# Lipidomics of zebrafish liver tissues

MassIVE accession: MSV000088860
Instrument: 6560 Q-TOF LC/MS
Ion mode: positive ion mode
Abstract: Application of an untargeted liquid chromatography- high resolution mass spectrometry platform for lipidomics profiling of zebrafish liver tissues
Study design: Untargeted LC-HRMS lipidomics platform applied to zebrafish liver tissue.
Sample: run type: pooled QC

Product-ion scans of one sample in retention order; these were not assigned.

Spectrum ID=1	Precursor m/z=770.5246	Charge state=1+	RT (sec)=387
184.0743 52.15
344.3130 27.87
487.2302 51.66
586.5078 34.06
628.5294 30.15
629.5320 100.00
711.4803 39.62

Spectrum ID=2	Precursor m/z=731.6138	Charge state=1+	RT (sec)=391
184.0722 95.21
731.6035 100.00

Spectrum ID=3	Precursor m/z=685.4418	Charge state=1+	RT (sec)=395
133.0857 10.44
645.3519 4.73
685.4356 100.00

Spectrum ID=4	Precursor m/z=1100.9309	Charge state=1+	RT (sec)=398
537.3947 100.00
538.3923 16.36
586.5162 49.83
843.5665 2.66
1100.9385 17.92

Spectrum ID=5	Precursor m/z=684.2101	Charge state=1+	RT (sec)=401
91.0542 4.52
147.0639 3.53
149.1324 2.71
159.1154 3.92
187.1102 2.55
189.1631 2.77
221.0830 5.47
226.1668 3.00
227.1784 3.00
267.2093 4.30
293.2277 9.01
311.2364 10.20
337.2712 4.96
339.2895 100.00
341.0193 4.39
355.0701 15.50
385.2743 10.50
429.0882 37.33
430.0911 5.72
649.5194 10.75
667.5270 12.84
684.2013 62.45

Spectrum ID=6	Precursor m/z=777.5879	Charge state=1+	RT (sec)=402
87.0985 5.98
117.0686 20.00
145.0999 12.98
184.0739 42.88
185.0752 24.40
186.0769 38.06
187.0818 7.23
237.1504 5.79
354.2870 10.92
385.2739 100.00
386.2770 94.31
387.2837 10.20
392.2913 77.65
393.2985 49.88
394.2903 3.53
467.3338 8.62
508.2816 14.53
509.2874 7.54
636.5392 48.69
637.5556 20.29
720.5901 3.69
759.5460 7.78

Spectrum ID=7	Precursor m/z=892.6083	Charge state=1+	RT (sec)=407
136.1202 8.18
184.0698 4.67
605.5427 4.82
627.5264 12.50
751.5210 9.64
752.5174 2.96
810.5953 100.00
810.7302 1.93
811.3343 1.65
811.6038 21.44
892.5988 9.03

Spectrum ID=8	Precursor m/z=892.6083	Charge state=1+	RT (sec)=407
146.9856 4.17
788.6084 11.42
810.3450 9.45
810.5995 77.54
811.5981 13.02
892.5975 100.00

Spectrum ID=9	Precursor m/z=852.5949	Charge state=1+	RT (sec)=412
184.0728 10.49
410.3958 7.46
611.4653 6.17
658.3629 3.06
669.5049 2.78
738.8011 7.46
777.6223 1.64
793.5054 7.15
794.5240 3.62
794.5684 6.60
834.6754 3.03
852.5870 100.00

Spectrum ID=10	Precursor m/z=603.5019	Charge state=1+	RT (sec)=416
293.2439 3.98
314.2741 10.85
335.2528 3.18
369.3596 4.34
603.5050 100.00

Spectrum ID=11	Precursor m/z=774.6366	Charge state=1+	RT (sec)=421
60.0799 1.85
86.0965 4.19
124.9976 2.33
184.0733 100.00
185.0782 5.32
218.1262 3.72
293.2848 1.65
436.2795 2.78
633.5794 50.98
634.0605 1.15
634.5849 14.65
634.6801 2.13
634.8815 1.43
673.3046 1.42
774.6407 11.67

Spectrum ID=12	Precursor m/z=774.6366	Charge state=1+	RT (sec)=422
184.0721 66.50
255.2029 2.47
370.3358 3.06
633.5800 100.00
634.5875 26.71

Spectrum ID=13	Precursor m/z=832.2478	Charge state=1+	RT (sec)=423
86.0950 5.66
110.0683 7.75
124.9996 10.32
147.0656 9.15
184.0731 82.08
185.0735 3.97
207.0290 19.87
221.0866 6.68
235.1989 4.24
281.0495 26.78
282.0510 7.41
295.1063 5.46
341.0133 5.76
355.0702 100.00
356.0700 16.22
415.0348 10.58
429.0890 17.21
490.0579 5.49
559.4362 5.23
573.4863 7.12
652.6260 3.94
670.6321 10.49

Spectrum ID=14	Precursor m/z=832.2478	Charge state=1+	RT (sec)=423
147.0667 5.53
175.1310 8.77
184.0737 36.40
207.0321 4.47
282.2776 3.28
309.2565 3.45
341.0165 5.89
355.0703 75.05
356.0671 6.23
400.9910 6.68
429.0917 13.33
503.1046 7.07
549.4871 9.72
558.4277 13.48
563.4710 6.70
569.4404 7.75
575.4903 3.27
629.4943 3.12
652.6223 6.09
670.6334 39.75
797.6569 3.38
832.2382 100.00

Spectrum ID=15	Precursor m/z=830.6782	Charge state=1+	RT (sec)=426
115.0749 3.41
125.0014 8.75
133.0998 3.55
184.0730 100.00
185.0762 11.78
186.0826 2.03
199.1336 3.73
316.0109 1.92
396.3845 1.60
423.3464 4.46
522.4634 1.85
549.4789 1.79
566.4786 2.18
585.4443 2.49
601.5250 2.54
646.4824 2.56
647.5146 1.94
650.6394 9.50
668.6531 3.39
795.6447 1.82

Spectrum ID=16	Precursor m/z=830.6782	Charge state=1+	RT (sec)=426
77.0377 11.60
86.0975 14.62
139.0735 11.21
184.0725 100.00
185.0757 4.05
283.2061 4.01
313.2740 6.69
395.3480 3.08
547.4642 6.22
571.4700 2.42
597.8558 5.65
647.4989 4.76
650.6423 5.94
651.6551 4.44
668.6561 23.89
669.6509 2.64
672.0502 3.62
751.5768 5.78
812.6787 3.19
824.6644 5.66

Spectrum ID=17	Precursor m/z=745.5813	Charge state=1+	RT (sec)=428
89.0604 3.37
175.0945 10.97
186.0750 8.47
351.2285 5.90
355.0577 2.93
536.4703 3.94
604.5394 3.42
605.5535 12.84
745.5743 100.00

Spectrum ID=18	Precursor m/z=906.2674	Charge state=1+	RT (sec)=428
73.0484 15.12
121.0977 7.67
147.0641 12.34
207.0297 14.07
215.1786 9.07
221.0835 38.48
267.0021 12.38
281.0499 27.17
282.0479 5.26
295.1042 16.33
339.2885 5.60
341.0155 11.38
355.0695 51.71
356.0728 6.92
369.1259 6.67
415.0412 5.00
429.0885 100.00
430.0858 7.89
577.1210 5.93
615.5000 5.89
639.4916 4.70
906.2565 8.35

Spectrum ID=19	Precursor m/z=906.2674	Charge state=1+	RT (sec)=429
184.0687 3.87
221.0856 5.97
223.1649 4.23
253.2136 3.11
281.0492 7.39
311.2343 7.78
355.0693 25.00
356.0692 2.24
429.0882 40.67
474.3370 2.26
489.0554 2.74
503.1078 4.65
547.4738 4.64
561.4473 7.80
587.4687 3.04
597.4871 4.82
615.4983 3.62
633.5103 6.49
765.5889 2.21
782.6021 4.36
871.7369 5.25
906.2569 100.00

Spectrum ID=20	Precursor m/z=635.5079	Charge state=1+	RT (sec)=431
122.0535 14.93
173.1539 7.95
264.2693 4.15
617.3373 10.49
617.6002 8.28
619.5221 10.34
635.5035 100.00

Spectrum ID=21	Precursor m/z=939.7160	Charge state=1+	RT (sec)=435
275.1933 3.88
365.3023 4.06
567.4354 3.82
602.5148 2.13
603.5355 4.18
620.5159 4.11
625.5262 2.78
662.4734 1.58
796.6523 4.30
904.7371 7.02
939.7029 100.00

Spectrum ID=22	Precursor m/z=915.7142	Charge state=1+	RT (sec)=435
107.0848 2.36
317.2437 2.82
340.2874 2.32
341.2047 4.28
351.2556 1.46
525.4644 5.52
574.4891 5.91
600.4998 8.01
617.5024 4.47
632.4895 4.22
680.1162 1.92
880.7370 12.28
897.7592 2.93
915.7036 100.00

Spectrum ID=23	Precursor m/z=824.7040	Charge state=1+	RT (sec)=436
184.0726 11.71
278.2819 8.03
525.4216 6.60
570.4576 5.40
632.6394 4.85
644.6374 9.14
645.6352 4.32
662.6423 10.95
824.6956 100.00

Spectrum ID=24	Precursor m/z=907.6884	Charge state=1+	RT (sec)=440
69.0704 31.44
147.1194 100.00
199.1478 31.05
293.2158 15.97
503.4039 31.09
534.8605 56.33
573.4914 15.55
575.5034 44.34
611.4727 29.05
616.4978 14.03
634.5196 26.18
789.3441 17.45
891.7053 9.78

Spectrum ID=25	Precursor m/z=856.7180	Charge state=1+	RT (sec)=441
89.0576 13.73
165.1637 7.99
184.0714 10.68
256.2085 6.53
313.2884 5.80
365.2610 4.18
389.2681 8.50
397.3827 100.00
398.3853 21.89
407.2827 8.08
424.3142 6.18
427.2977 5.51
576.4976 4.44
597.4800 4.40
658.6426 21.18
659.6597 9.34
676.6594 16.03
677.6628 12.54
694.6769 10.65
715.6587 13.64
838.7126 46.80
839.7185 17.43

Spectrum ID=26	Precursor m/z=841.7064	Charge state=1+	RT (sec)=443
131.0694 52.74
184.0727 100.00
200.1192 59.70
223.0630 23.57
264.2736 26.29
273.1792 31.87
305.2108 11.17
576.4964 26.90
631.6510 20.45
660.6594 33.56
661.6689 28.42
700.5966 15.39
823.7172 91.70
837.2498 17.21

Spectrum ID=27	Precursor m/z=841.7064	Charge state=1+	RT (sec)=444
93.0685 97.47
184.0735 100.00
264.2678 25.97
383.3712 68.66
579.5441 28.42
585.4892 23.68
587.4608 62.21
641.5080 27.39
661.6758 19.40
701.5999 12.19
823.7217 63.32

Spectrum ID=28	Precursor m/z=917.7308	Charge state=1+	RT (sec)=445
107.0861 7.27
190.1321 15.80
223.0616 9.37
281.0494 15.66
287.2368 6.65
298.0815 8.11
341.0134 8.17
345.0053 6.45
355.0687 31.37
356.0670 5.52
371.1028 21.84
429.0862 10.66
446.1190 8.75
504.1070 7.29
590.4788 12.98
597.4803 8.42
598.4728 8.45
599.5015 5.67
604.5269 5.65
618.5193 5.74
900.7391 5.48
917.7220 100.00

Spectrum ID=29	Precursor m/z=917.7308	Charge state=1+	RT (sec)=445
177.1606 5.88
223.0647 4.90
281.0482 10.39
282.0508 5.62
283.1670 4.75
287.2352 4.21
301.0715 3.45
356.0729 4.14
359.0609 6.60
371.1110 14.01
372.1048 3.78
373.1029 7.13
429.0868 6.13
445.1226 6.67
447.1170 5.17
448.1174 3.63
504.1065 7.17
569.4404 5.92
597.3720 7.44
621.5354 4.61
882.7595 4.75
917.7200 100.00

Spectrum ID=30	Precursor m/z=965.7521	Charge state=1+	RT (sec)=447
107.0852 30.68
201.1623 58.84
211.1439 46.66
227.1440 38.91
261.2176 100.00
294.2345 35.92
312.2419 26.21
328.2392 66.37
332.2312 85.14
355.0637 32.86
363.2855 23.99
603.5249 29.68
619.4754 46.59
619.5260 47.78
646.4843 24.79
650.5284 27.73
930.7618 43.76

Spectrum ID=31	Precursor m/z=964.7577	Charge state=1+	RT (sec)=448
73.0483 100.00
93.0683 72.00
201.1631 80.61
227.1428 87.01
241.1966 75.44
285.2253 74.26
297.0859 39.42
299.1927 54.63
371.1005 69.49
601.5196 36.02
603.5396 49.95
604.5355 37.52
620.5272 42.59
645.4952 67.77
645.5379 39.39
647.5008 48.72
663.5013 32.95
669.4872 75.98
731.5636 52.71
930.7542 75.10
947.7169 48.50
948.7125 38.66

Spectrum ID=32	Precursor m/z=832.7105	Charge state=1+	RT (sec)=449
109.0271 10.58
147.1133 10.61
153.1267 5.78
161.1337 18.84
175.1500 6.99
184.0725 51.95
184.1736 5.44
185.0779 23.16
203.0952 5.65
203.1830 3.16
207.2124 7.62
245.2234 17.76
256.2140 5.94
275.2711 16.94
276.2777 5.60
311.2711 6.53
383.2780 19.14
397.3830 100.00
398.0933 2.98
398.3820 19.46
601.5175 7.53

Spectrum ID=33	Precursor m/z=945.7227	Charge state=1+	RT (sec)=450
134.1043 49.29
162.1047 65.02
175.1464 87.61
201.1550 62.57
262.2245 29.90
263.2352 100.00
299.1986 78.65
384.2856 21.16
494.3960 41.29
600.4906 63.46
648.5012 29.97
887.7136 28.45

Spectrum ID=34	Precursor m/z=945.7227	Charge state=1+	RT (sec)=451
618.5104 48.57
626.5152 100.00
676.8020 40.93
864.6693 27.64
910.7835 76.41

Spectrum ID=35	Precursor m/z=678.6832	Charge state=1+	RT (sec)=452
264.2671 79.98
278.2804 6.52
282.2755 10.99
310.3039 8.73
382.4058 6.41
643.6498 9.91
646.1470 4.14
660.6662 100.00
661.6656 39.70
670.9269 2.74

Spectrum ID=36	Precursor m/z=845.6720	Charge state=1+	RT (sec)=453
184.0743 10.24
397.3903 5.17
541.4055 9.70
543.4315 24.04
545.4542 5.75
845.6628 100.00

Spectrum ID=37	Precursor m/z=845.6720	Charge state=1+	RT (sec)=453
182.1899 2.17
505.0856 2.98
563.5380 9.13
756.8538 4.66
845.6639 100.00

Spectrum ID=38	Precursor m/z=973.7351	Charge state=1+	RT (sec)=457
174.1364 14.79
231.1728 33.59
595.4654 5.52
636.4633 12.51
839.5117 7.04
973.7263 100.00

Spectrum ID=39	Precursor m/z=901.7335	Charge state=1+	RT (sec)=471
85.1005 16.25
109.0933 28.31
188.1473 30.90
245.2298 7.20
574.4756 27.81
579.5270 41.35
601.5098 14.61
602.5197 22.04
603.5294 20.83
604.5362 55.46
626.5334 28.98
884.7548 23.54
901.7252 100.00

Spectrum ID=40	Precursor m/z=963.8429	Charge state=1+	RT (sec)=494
664.6122 24.15
963.8348 100.00

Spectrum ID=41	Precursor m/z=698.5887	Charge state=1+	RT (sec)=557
104.9998 100.00
125.1330 72.66
357.2810 13.72
429.3078 47.90
509.3803 36.79
673.5212 40.60
680.4421 25.49
690.0488 26.17

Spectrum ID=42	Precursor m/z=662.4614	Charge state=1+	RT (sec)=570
77.0400 39.14
157.1198 17.07
309.2260 12.45
551.3226 23.29
607.3862 100.00

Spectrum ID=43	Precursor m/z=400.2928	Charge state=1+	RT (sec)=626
199.0732 35.64
231.1701 100.00
323.2589 67.97
344.1802 77.15

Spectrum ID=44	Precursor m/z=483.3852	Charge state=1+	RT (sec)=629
73.0644 58.54
85.1014 23.17
89.0584 22.46
135.0797 34.50
173.0900 4.94
177.1111 19.48
227.0819 100.00
244.2342 17.90
283.1750 49.93
327.2021 78.17
359.1378 40.31
423.3232 11.84
467.3615 40.06

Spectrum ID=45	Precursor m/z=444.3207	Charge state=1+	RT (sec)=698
100.1123 100.00

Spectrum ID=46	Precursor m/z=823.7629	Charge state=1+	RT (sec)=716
522.8691 42.75
551.5021 100.00
553.5214 4.04

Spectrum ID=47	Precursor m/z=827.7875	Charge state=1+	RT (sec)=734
553.5102 100.00
554.5068 13.94
827.7776 40.04

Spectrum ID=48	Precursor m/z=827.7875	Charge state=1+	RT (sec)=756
553.5099 100.00
554.5134 16.05
827.7838 41.75

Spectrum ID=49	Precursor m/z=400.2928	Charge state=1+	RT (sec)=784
76.0768 100.00
323.1656 40.06

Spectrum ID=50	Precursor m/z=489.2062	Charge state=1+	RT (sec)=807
292.1029 35.43
453.2203 100.00

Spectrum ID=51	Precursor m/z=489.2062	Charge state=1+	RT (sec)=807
100.1097 77.30
347.0742 80.65
453.2382 23.97
489.2019 100.00

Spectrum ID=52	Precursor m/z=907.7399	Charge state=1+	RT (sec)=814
273.2045 17.75
360.3646 100.00
388.3931 78.71
389.3952 29.71
390.4005 8.56
430.0822 19.97
647.5158 4.17
878.7072 11.06
907.7267 28.27

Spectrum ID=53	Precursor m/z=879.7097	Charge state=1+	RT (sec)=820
120.9877 5.58
268.9948 15.21
360.3622 100.00
361.3600 9.31
388.3922 12.96
389.3973 6.92
468.9724 3.26
487.1602 10.42
556.9986 3.89
589.2162 8.09
608.2067 8.66
840.9415 6.63

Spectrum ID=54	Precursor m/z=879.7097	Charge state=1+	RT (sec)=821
284.9656 4.07
332.3266 9.69
351.0081 5.00
360.3629 100.00
361.2277 3.03
361.3658 28.15
362.1783 4.21
388.3916 5.63
432.9992 3.67
710.3399 11.21
879.7173 7.78

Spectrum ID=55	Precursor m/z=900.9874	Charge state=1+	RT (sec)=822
186.9960 15.37
245.9568 28.17
268.9972 21.44
408.9572 16.42
433.0016 17.09
490.9579 43.99
515.0067 100.00
548.9353 10.22
572.9714 19.12
654.9611 6.88
709.0223 4.72
711.0625 11.68

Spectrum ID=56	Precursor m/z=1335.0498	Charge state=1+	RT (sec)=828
268.9984 14.33
433.0028 20.18
515.0118 32.98
517.0121 23.88
597.0117 6.81
679.0146 7.86
680.0153 18.51
761.0086 38.62
843.0214 100.00
844.0136 10.02
873.9171 13.06
925.0208 28.44
926.0223 7.54
993.9994 8.27
1007.0249 49.83
1008.0164 6.16
1008.9655 5.51
1009.0357 7.65
1024.9766 5.35
1089.0225 49.85
1171.0321 30.54

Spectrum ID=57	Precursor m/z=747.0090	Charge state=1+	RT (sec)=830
269.0007 12.61
418.9879 29.17
419.9871 14.83
433.0032 77.05
500.9927 31.79
515.0089 100.00
516.0125 26.22
582.9981 6.83
583.0813 17.33

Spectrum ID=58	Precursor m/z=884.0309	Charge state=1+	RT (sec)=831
104.9933 8.01
186.9966 19.13
228.9815 2.56
268.9983 79.93
270.0010 8.37
350.9977 7.26
392.0360 2.44
392.9867 10.97
433.0050 52.25
474.9950 15.16
515.0064 100.00
516.0075 7.73
556.9899 6.69
597.0108 24.73
598.0129 2.98
598.9827 2.69
679.0138 20.59
696.4019 4.20
720.9992 3.48
761.0149 8.91
843.0168 5.58
865.9932 2.61

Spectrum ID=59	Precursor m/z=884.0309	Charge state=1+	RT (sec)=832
104.9905 6.78
186.9922 6.81
268.9994 39.33
392.9877 8.44
433.0056 58.69
434.0093 5.60
448.9803 6.95
474.9862 15.52
515.0062 100.00
516.0001 4.17
556.9944 20.76
597.0121 37.11
598.0218 6.95
639.0034 12.59
679.0138 30.35
680.0267 4.49
721.0024 27.93
761.0175 17.59
762.0161 4.65
763.0284 2.23
843.0172 33.59
844.0233 9.73
